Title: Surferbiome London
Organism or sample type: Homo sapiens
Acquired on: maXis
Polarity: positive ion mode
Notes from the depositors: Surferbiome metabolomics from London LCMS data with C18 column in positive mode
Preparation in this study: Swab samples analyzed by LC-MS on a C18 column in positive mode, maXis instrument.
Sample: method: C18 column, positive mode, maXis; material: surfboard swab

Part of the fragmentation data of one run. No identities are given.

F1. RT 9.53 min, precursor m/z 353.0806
1) 353.0801: 27
2) 351.2183: 100
3) 351.1461: 15
4) 334.8737: 4
5) 333.2097: 8
6) 333.1662: 12
7) 311.1096: 8
8) 295.1866: 14
9) 235.0216: 9
10) 203.0263: 17
11) 152.1235: 13
12) 89.0577: 11

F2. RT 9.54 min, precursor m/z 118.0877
1) 118.0891: 100
2) 100.1193: 35
3) 100.0417: 22
4) 99.0105: 19

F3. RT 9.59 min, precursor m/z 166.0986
1) 166.1004: 100
2) 148.0901: 25
3) 139.0568: 18
4) 131.0530: 22
5) 125.0919: 20
6) 124.0883: 51
7) 120.0826: 31
8) 107.0642: 21

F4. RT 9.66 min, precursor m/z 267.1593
1) 267.1604: 100
2) 259.8476: 12
3) 251.1859: 16
4) 250.1599: 12
5) 249.1497: 27
6) 232.0688: 18
7) 213.8072: 15
8) 197.1246: 17
9) 193.1647: 11
10) 173.1251: 12
11) 171.1144: 12
12) 169.0534: 18
13) 113.0677: 22
14) 107.0847: 17
15) 101.0644: 13
16) 98.9868: 12
17) 86.1018: 17

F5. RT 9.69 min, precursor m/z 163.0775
1) 163.0784: 62
2) 136.0866: 31
3) 134.9666: 25
4) 105.0333: 100

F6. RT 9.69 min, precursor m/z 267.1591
1) 267.1601: 100
2) 265.1485: 12
3) 250.8486: 16
4) 249.1507: 18
5) 248.1671: 13
6) 240.2275: 15
7) 234.8721: 13
8) 231.1339: 11
9) 231.0613: 12
10) 226.2549: 16
11) 213.1273: 13
12) 210.1199: 6
13) 191.1448: 16
14) 135.1167: 19
15) 98.9847: 16

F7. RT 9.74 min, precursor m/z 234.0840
1) 234.0850: 100
2) 215.1049: 4
3) 198.1440: 25
4) 190.1864: 20
5) 188.1441: 29
6) 183.1363: 25
7) 168.0387: 20
8) 159.1658: 3
9) 96.9188: 20
10) 84.9177: 27

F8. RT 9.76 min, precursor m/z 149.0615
1) 149.0603: 100
2) 134.9595: 22
3) 133.9154: 20
4) 115.0653: 20
5) 105.0359: 68
6) 91.0572: 22

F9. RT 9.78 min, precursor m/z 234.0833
1) 234.0856: 100
2) 200.1388: 35
3) 199.0548: 29
4) 191.9012: 33
5) 177.0784: 29
6) 172.0098: 30
7) 157.0914: 16
8) 147.0954: 45
9) 145.1227: 48
10) 131.9262: 18
11) 91.0458: 29

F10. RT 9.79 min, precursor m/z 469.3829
1) 469.3839: 100
2) 467.8086: 17
3) 467.5337: 13
4) 467.3315: 14
5) 466.5318: 17
6) 462.4753: 16
7) 462.1867: 15
8) 441.2225: 21
9) 424.2608: 18
10) 423.3359: 16
11) 421.3627: 16
12) 385.1773: 21
13) 367.2116: 16
14) 353.1779: 18
15) 339.1466: 22
16) 309.2747: 16
17) 301.1278: 22
18) 290.8038: 21
19) 287.1779: 18
20) 275.9377: 16
21) 262.1209: 19
22) 261.1103: 17
23) 251.2202: 21
24) 234.0867: 16
25) 216.9293: 18
26) 183.2174: 19
27) 180.9884: 21
28) 172.1189: 22
29) 172.0568: 15
30) 152.9999: 19
31) 134.0904: 26
32) 133.0818: 13
33) 130.1581: 36
34) 116.0548: 19
35) 105.0354: 20
36) 80.9518: 19

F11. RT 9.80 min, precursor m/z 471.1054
1) 471.1054: 100
2) 469.3872: 16
3) 469.2763: 11
4) 468.3588: 16
5) 451.1660: 21
6) 432.7005: 14
7) 423.3281: 12
8) 423.2880: 18
9) 404.9432: 11
10) 338.1081: 12
11) 337.1050: 27
12) 329.2446: 14
13) 322.9377: 11
14) 315.0913: 11
15) 306.1924: 14
16) 288.0378: 11
17) 287.1781: 12
18) 270.0294: 12
19) 268.0210: 10
20) 267.1528: 15
21) 261.1134: 24
22) 237.0525: 16
23) 231.0524: 18
24) 204.1012: 17
25) 197.9823: 13
26) 189.1357: 12
27) 184.9112: 12
28) 180.9884: 17
29) 177.1182: 11
30) 173.1277: 17
31) 172.1197: 60
32) 171.9970: 10
33) 168.8053: 12
34) 132.1037: 18
35) 130.1560: 14
36) 116.0541: 25

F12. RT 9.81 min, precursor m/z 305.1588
1) 305.1606: 100
2) 303.1577: 17
3) 291.9612: 10
4) 289.1404: 12
5) 269.1678: 10
6) 263.8877: 12
7) 239.1136: 11
8) 227.7766: 10
9) 193.0901: 12
10) 186.8924: 9
11) 182.1171: 33
12) 154.8151: 3
13) 139.9140: 14
14) 130.1628: 14
15) 123.9476: 12
16) 107.0744: 15
17) 97.0679: 12
18) 91.0592: 17
19) 90.9814: 14

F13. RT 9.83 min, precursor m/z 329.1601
1) 327.3896: 13
2) 327.2169: 11
3) 327.1666: 13
4) 318.3778: 16
5) 311.2147: 8
6) 297.9148: 17
7) 288.1693: 11
8) 287.1006: 17
9) 286.9052: 12
10) 283.1499: 10
11) 269.0731: 12
12) 267.1627: 11
13) 263.9006: 8
14) 259.9211: 12
15) 233.8588: 15
16) 232.8992: 12
17) 217.8899: 12
18) 210.1258: 12
19) 207.1196: 12
20) 187.1099: 10
21) 149.0628: 100
22) 130.1582: 14
23) 105.0348: 25

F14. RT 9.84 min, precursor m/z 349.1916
1) 349.1910: 100
2) 347.2929: 10
3) 347.2521: 18
4) 347.2208: 22
5) 347.1929: 33
6) 334.3137: 14
7) 334.2046: 21
8) 333.3112: 45
9) 333.2822: 7
10) 333.1980: 17
11) 322.0309: 19
12) 316.1471: 12
13) 312.1833: 15
14) 308.1852: 24
15) 297.9937: 2
16) 291.1940: 14
17) 266.1335: 21
18) 263.1713: 16
19) 261.0504: 16
20) 234.1021: 24
21) 219.1740: 21
22) 211.1673: 28
23) 211.0864: 8
24) 204.8970: 2
25) 190.9058: 17
26) 181.0525: 23
27) 158.9907: 18
28) 151.0955: 16
29) 137.8361: 17
30) 100.9984: 2

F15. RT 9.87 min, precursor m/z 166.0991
1) 166.0976: 100
2) 151.0096: 9
3) 149.0544: 10
4) 149.0277: 9
5) 148.1796: 11
6) 148.0804: 12
7) 144.0062: 11
8) 126.0854: 10
9) 125.0918: 9
10) 125.0710: 13
11) 124.0880: 22
12) 108.0637: 8
13) 107.0576: 9
14) 82.1039: 7
15) 82.0319: 11

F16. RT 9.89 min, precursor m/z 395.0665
1) 393.2748: 26
2) 393.2473: 31
3) 393.2174: 100
4) 393.1133: 14
5) 378.3331: 22
6) 377.8770: 12
7) 377.3235: 62
8) 377.2087: 19
9) 373.1966: 9
10) 338.1085: 34
11) 337.1064: 48
12) 336.9895: 22
13) 333.1652: 24
14) 328.2273: 19
15) 326.0269: 13
16) 325.1840: 16
17) 241.1398: 16
18) 235.1794: 19
19) 227.9560: 14
20) 227.0625: 12
21) 226.9547: 22
22) 225.8778: 16
23) 203.0993: 16
24) 174.9550: 3
25) 158.9677: 22
26) 111.1164: 21
27) 82.9454: 37

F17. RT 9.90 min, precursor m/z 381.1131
1) 379.3271: 32
2) 379.2038: 100
3) 375.8468: 31
4) 374.9879: 28
5) 367.1382: 39
6) 365.2173: 31
7) 364.6742: 15
8) 364.4465: 17
9) 363.3316: 34
10) 361.8705: 22
11) 352.1167: 36
12) 335.1999: 31
13) 325.2017: 17
14) 246.1257: 31
15) 223.0246: 42
16) 218.0857: 30
17) 213.0048: 44
18) 205.1155: 24
19) 201.0504: 37
20) 195.1250: 40
21) 191.1936: 26
22) 183.1012: 35
23) 181.9624: 28
24) 176.0688: 41
25) 163.0741: 36
26) 151.0974: 44
27) 147.9956: 44
28) 141.1719: 48

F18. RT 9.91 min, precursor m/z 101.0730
1) 101.0718: 100
2) 98.0079: 36
3) 83.0903: 32

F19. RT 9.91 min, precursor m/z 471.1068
1) 471.1045: 100
2) 469.4167: 16
3) 469.3786: 46
4) 469.2746: 16
5) 469.1066: 13
6) 468.4266: 14
7) 464.8154: 14
8) 451.3620: 13
9) 423.2529: 17
10) 401.1624: 21
11) 399.1424: 22
12) 367.2144: 22
13) 363.0399: 13
14) 343.8219: 15
15) 338.1251: 21
16) 337.1108: 27
17) 336.8324: 13
18) 324.9508: 17
19) 300.9752: 17
20) 289.8004: 20
21) 288.0266: 15
22) 287.1737: 15
23) 261.1140: 17
24) 252.8732: 14
25) 203.0000: 19
26) 181.9544: 18
27) 180.9920: 22
28) 175.8473: 15
29) 173.1225: 33
30) 172.1181: 41
31) 132.0652: 22
32) 130.1591: 20
33) 124.0866: 17
34) 116.0545: 31
35) 115.1120: 14
36) 76.0748: 23

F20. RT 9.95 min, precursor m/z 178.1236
1) 178.1237: 100
2) 157.8067: 3
3) 154.0832: 4
4) 123.0921: 5
5) 121.0780: 4
6) 120.0499: 5
7) 119.0519: 14
8) 110.0815: 3
9) 93.0730: 4
10) 91.0559: 4

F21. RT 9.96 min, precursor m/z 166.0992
1) 166.0977: 100
2) 149.0857: 16
3) 148.0891: 39
4) 125.1072: 13
5) 125.0828: 16
6) 124.0890: 49
7) 122.8452: 17
8) 110.0585: 27
9) 107.0625: 43
10) 98.0708: 17

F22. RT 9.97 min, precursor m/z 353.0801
1) 353.0804: 100
2) 351.2180: 31
3) 351.1588: 7
4) 351.1141: 7
5) 339.2556: 7
6) 338.3152: 6
7) 334.2980: 12
8) 332.8603: 7
9) 332.1824: 7
10) 331.9180: 6
11) 328.1623: 8
12) 313.1419: 6
13) 312.7586: 6
14) 311.0904: 6
15) 310.0960: 7
16) 290.8708: 6
17) 288.8819: 7
18) 287.0592: 9
19) 273.0125: 8
20) 268.8799: 8
21) 267.2688: 7
22) 263.9288: 8
23) 254.9035: 7
24) 234.8867: 6
25) 230.1413: 39
26) 229.1248: 7
27) 226.1048: 7
28) 202.8924: 7
29) 184.9943: 6
30) 183.8821: 7
31) 175.1127: 8
32) 171.9859: 7
33) 168.0411: 6
34) 130.1646: 7
35) 127.0761: 7
36) 115.1099: 8

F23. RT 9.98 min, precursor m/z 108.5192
1) 106.0357: 12
2) 105.0127: 25
3) 100.0732: 19
4) 99.9182: 9
5) 99.0933: 10
6) 99.0220: 6
7) 98.9825: 13
8) 98.0146: 100
9) 96.0118: 43
10) 90.9489: 8
11) 89.9394: 22
12) 87.1245: 6
13) 87.0633: 13
14) 87.0056: 79
15) 86.9644: 23
16) 86.0074: 22
17) 78.0004: 35
